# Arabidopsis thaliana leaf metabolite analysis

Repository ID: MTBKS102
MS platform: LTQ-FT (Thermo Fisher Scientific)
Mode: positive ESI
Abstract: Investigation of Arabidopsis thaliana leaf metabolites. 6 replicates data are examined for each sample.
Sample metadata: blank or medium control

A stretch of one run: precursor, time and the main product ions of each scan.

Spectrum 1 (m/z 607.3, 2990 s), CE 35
{363.2, 2} / {395.2, 18} / {396.3, 4} / {473.3, 2} / {547.3, 100} / {548.3, 37} / {549.4, 3} / {575.3, 6} / {576.4, 2} / {579.3, 2}

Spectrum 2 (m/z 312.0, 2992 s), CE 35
{177.1, 12} / {203.9, 35} / {244.0, 24} / {245.2, 20} / {246.0, 100} / {247.0, 51} / {248.0, 36} / {268.0, 21} / {269.0, 23} / {270.0, 63} / {282.0, 68} / {283.1, 47} / {284.0, 94} / {285.1, 12}

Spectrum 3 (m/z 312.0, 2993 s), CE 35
{204.0, 31} / {206.1, 12} / {210.1, 11} / {244.1, 13} / {245.0, 14} / {246.0, 87} / {247.1, 43} / {248.0, 40} / {267.9, 12} / {269.0, 18} / {269.9, 60} / {282.0, 34} / {283.0, 41} / {283.9, 100}

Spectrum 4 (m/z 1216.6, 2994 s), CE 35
{461.2, 3} / {547.3, 12} / {548.4, 3} / {607.3, 100} / {608.3, 28} / {609.4, 5}

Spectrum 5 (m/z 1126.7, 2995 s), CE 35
{995.5, 6} / {996.6, 2} / {1038.7, 3} / {1066.6, 100} / {1067.6, 27} / {1068.6, 8} / {1096.6, 3} / {1106.6, 23} / {1107.7, 8}

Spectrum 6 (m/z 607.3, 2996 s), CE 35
{363.2, 2} / {395.3, 22} / {396.3, 6} / {473.3, 2} / {547.3, 100} / {548.3, 39} / {549.3, 5} / {575.3, 8} / {576.3, 3} / {579.3, 3}

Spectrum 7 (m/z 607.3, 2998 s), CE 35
{395.2, 16} / {396.2, 3} / {547.3, 100} / {548.3, 36} / {549.4, 4} / {575.3, 6} / {576.3, 2} / {579.3, 3}

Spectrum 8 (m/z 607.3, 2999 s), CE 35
{395.2, 21} / {396.3, 5} / {547.3, 100} / {548.3, 35} / {549.4, 3} / {575.3, 6} / {579.3, 3}

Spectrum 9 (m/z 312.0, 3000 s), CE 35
{177.1, 14} / {204.0, 34} / {209.1, 12} / {244.0, 28} / {245.1, 14} / {246.1, 100} / {247.0, 45} / {248.1, 32} / {267.9, 28} / {269.0, 16} / {269.9, 45} / {282.0, 81} / {283.0, 34} / {284.0, 81}

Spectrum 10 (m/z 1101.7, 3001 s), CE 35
{485.3, 13} / {486.2, 10} / {607.3, 10} / {647.2, 22} / {648.4, 9} / {665.2, 100} / {666.3, 22} / {834.4, 5} / {891.4, 5} / {892.3, 13} / {1043.4, 33} / {1044.4, 4} / {1083.6, 31} / {1084.7, 11}

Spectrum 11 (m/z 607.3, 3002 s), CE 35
{395.2, 21} / {396.2, 6} / {473.3, 2} / {547.3, 100} / {548.2, 37} / {549.2, 3} / {575.2, 6} / {579.3, 2}

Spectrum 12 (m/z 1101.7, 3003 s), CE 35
{485.2, 13} / {486.3, 8} / {504.3, 6} / {607.3, 12} / {632.4, 7} / {647.3, 22} / {665.2, 100} / {666.3, 25} / {891.7, 7} / {892.5, 14} / {1043.4, 35} / {1044.3, 5} / {1083.6, 25} / {1084.5, 10}

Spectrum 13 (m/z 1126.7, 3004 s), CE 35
{995.6, 6} / {996.6, 2} / {1038.6, 2} / {1066.6, 100} / {1067.7, 32} / {1068.6, 9} / {1096.7, 4} / {1106.6, 23} / {1107.6, 8} / {1108.6, 2}

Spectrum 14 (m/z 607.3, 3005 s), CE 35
{395.2, 23} / {396.3, 6} / {473.3, 2} / {547.2, 100} / {548.2, 37} / {549.3, 5} / {575.2, 5} / {579.3, 2}

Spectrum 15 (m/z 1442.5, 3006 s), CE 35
{609.2, 52} / {1065.3, 39} / {1080.9, 33} / {1082.0, 37} / {1082.8, 38} / {1118.3, 26} / {1139.7, 25} / {1393.2, 38} / {1393.9, 35} / {1394.9, 25} / {1396.7, 53} / {1403.0, 100} / {1405.2, 31} / {1412.6, 26}

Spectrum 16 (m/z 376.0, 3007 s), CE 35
{308.0, 100} / {309.0, 13}

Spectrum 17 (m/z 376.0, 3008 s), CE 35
{308.0, 100} / {309.0, 10}

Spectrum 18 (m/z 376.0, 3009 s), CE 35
{308.0, 100} / {309.0, 13}

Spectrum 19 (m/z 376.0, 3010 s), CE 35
{307.9, 100} / {309.0, 11}

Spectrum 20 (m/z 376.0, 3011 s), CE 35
{308.0, 100} / {309.1, 11}

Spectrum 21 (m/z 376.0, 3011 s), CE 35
{307.9, 100} / {309.0, 14}

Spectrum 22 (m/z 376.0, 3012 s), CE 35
{307.9, 100} / {309.0, 12}

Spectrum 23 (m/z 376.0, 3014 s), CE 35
{308.0, 100} / {309.1, 12}

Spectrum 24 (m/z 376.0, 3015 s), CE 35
{308.0, 100} / {309.0, 11}

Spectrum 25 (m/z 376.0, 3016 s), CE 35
{307.9, 100} / {308.9, 12}

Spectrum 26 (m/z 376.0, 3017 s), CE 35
{308.0, 100} / {309.1, 10}

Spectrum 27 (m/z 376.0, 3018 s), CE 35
{307.9, 100} / {309.0, 13}

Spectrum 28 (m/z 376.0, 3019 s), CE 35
{307.9, 100} / {309.0, 13}

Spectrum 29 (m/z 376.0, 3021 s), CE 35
{308.0, 100} / {309.1, 11}

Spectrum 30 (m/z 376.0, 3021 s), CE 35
{307.9, 100} / {309.0, 12}

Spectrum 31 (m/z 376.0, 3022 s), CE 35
{308.0, 100} / {309.1, 12}

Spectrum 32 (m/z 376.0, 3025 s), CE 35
{308.0, 100} / {309.0, 11}

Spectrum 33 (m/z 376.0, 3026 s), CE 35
{307.9, 100} / {308.9, 14}

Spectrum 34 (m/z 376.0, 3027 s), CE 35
{308.0, 100} / {308.9, 12}

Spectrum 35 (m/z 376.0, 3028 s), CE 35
{307.9, 100} / {309.0, 12}

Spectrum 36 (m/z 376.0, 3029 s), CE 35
{307.9, 100} / {309.0, 11}

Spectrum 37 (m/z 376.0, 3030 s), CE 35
{307.9, 100} / {309.0, 13}

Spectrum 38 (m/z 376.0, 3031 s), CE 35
{308.0, 100} / {309.1, 11}

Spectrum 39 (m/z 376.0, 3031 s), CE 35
{307.9, 100} / {308.9, 12}

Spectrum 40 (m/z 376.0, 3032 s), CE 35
{307.9, 100} / {308.9, 14}

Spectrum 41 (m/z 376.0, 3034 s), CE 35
{307.9, 100} / {308.9, 11}

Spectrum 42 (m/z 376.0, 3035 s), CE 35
{308.0, 100} / {309.1, 11}

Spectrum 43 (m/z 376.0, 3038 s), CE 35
{308.0, 100} / {309.0, 13}

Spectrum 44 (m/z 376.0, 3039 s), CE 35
{307.9, 100} / {309.0, 11}

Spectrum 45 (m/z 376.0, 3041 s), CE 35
{307.9, 100} / {309.0, 14}

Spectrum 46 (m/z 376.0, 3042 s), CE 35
{307.9, 100} / {309.0, 13}

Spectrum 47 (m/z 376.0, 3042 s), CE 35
{308.0, 100} / {309.0, 11}

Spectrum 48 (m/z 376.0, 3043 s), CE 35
{307.9, 100} / {309.0, 13}

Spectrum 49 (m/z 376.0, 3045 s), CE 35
{308.0, 100} / {309.0, 10}

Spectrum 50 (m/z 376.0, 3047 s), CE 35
{308.0, 100} / {309.0, 12}

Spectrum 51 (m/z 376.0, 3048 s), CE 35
{307.9, 100} / {308.9, 15}

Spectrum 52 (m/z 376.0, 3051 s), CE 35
{308.0, 100} / {309.0, 14}

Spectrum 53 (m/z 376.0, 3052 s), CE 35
{308.0, 100} / {309.0, 12}

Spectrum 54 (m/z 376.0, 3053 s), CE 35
{307.9, 100} / {309.0, 12}

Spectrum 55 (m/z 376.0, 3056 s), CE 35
{308.0, 100} / {309.0, 12}

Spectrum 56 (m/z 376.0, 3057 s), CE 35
{307.9, 100} / {308.9, 13}

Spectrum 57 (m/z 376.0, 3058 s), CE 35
{308.0, 100} / {309.0, 11}

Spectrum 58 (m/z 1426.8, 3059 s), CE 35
{609.2, 42} / {829.7, 24} / {1081.6, 73} / {1082.4, 43} / {1100.5, 24} / {1139.2, 38} / {1296.5, 28} / {1378.4, 39} / {1387.6, 100} / {1388.4, 68} / {1389.6, 31} / {1390.4, 30} / {1400.9, 27} / {1407.1, 33}

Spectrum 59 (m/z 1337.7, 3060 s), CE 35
{609.2, 44} / {829.6, 98} / {830.4, 54} / {878.3, 91} / {879.1, 47} / {1123.8, 30} / {1288.7, 41} / {1289.5, 36} / {1290.9, 32} / {1299.3, 100} / {1300.3, 44} / {1301.4, 29} / {1308.0, 45} / {1318.4, 36}

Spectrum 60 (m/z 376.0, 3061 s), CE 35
{308.0, 100} / {309.1, 12}

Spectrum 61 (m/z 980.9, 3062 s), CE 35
{609.4, 30} / {821.5, 35} / {830.0, 39} / {849.5, 33} / {932.8, 47} / {933.6, 30} / {943.3, 76} / {944.3, 55} / {945.1, 54} / {950.1, 37} / {956.3, 39} / {960.9, 91} / {961.9, 100} / {962.9, 30}

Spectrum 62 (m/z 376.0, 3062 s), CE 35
{308.0, 100} / {309.0, 12}

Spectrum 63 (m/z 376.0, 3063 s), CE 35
{308.0, 100} / {309.0, 11}

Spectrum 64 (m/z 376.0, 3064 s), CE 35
{307.9, 100} / {309.0, 12}

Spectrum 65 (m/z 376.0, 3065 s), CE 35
{307.9, 100} / {308.9, 12}

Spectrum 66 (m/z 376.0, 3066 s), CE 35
{307.9, 100} / {309.0, 12}

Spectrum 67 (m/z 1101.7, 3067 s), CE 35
{485.3, 12} / {486.2, 9} / {607.3, 11} / {647.3, 19} / {648.3, 6} / {665.3, 100} / {666.3, 24} / {834.3, 6} / {891.4, 6} / {892.4, 13} / {1043.4, 31} / {1044.6, 6} / {1083.6, 22} / {1084.6, 12}

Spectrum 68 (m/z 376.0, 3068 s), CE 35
{307.9, 100} / {308.9, 12}

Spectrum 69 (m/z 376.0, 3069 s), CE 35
{308.0, 100} / {309.1, 11}

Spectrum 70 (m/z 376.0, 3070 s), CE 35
{308.0, 100} / {309.0, 12}

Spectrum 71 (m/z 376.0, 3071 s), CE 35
{307.9, 100} / {308.9, 14}

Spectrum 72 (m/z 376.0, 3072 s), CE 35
{308.0, 100} / {309.1, 11}

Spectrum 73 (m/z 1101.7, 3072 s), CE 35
{339.2, 6} / {485.2, 15} / {486.2, 10} / {607.3, 10} / {647.3, 22} / {665.3, 100} / {666.2, 22} / {745.4, 5} / {891.5, 8} / {892.4, 11} / {1043.4, 35} / {1044.5, 8} / {1083.5, 27} / {1084.6, 12}

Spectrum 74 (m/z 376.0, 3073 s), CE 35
{308.0, 100} / {309.0, 10}

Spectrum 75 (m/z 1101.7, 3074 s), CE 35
{485.4, 13} / {486.3, 7} / {504.2, 6} / {607.3, 9} / {647.3, 19} / {648.2, 8} / {665.3, 100} / {666.2, 24} / {891.7, 9} / {892.4, 10} / {1043.5, 30} / {1044.5, 8} / {1083.6, 28} / {1084.7, 11}

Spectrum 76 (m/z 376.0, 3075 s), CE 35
{308.0, 100} / {309.1, 11}

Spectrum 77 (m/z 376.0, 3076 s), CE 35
{308.0, 100} / {309.0, 11}

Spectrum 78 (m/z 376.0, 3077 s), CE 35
{307.9, 100} / {308.9, 12}

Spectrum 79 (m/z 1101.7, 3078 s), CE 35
{339.3, 7} / {485.3, 10} / {486.2, 7} / {607.4, 9} / {632.2, 6} / {647.2, 22} / {665.3, 100} / {666.4, 26} / {891.4, 6} / {892.4, 13} / {1043.3, 33} / {1044.4, 5} / {1083.5, 25} / {1084.6, 13}

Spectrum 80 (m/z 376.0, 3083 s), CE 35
{308.0, 100} / {309.1, 11}

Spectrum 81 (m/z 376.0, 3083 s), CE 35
{307.9, 100} / {309.0, 13}

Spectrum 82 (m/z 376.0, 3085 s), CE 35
{307.9, 100} / {308.9, 11}

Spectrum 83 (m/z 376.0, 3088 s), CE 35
{308.0, 100} / {309.1, 10}

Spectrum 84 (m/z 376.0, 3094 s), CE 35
{307.9, 100} / {308.9, 12}

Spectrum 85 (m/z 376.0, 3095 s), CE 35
{308.0, 100} / {309.0, 10}

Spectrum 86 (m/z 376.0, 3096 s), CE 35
{307.9, 100} / {308.9, 12}

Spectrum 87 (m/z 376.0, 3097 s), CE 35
{308.0, 100} / {309.1, 11}

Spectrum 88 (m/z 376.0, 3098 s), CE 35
{308.0, 100} / {309.0, 10}

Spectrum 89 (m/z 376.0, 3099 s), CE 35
{307.9, 100} / {309.0, 11}

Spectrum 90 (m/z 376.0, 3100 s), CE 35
{307.9, 100} / {309.0, 12}

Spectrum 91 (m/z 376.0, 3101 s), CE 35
{308.0, 100} / {309.0, 10}
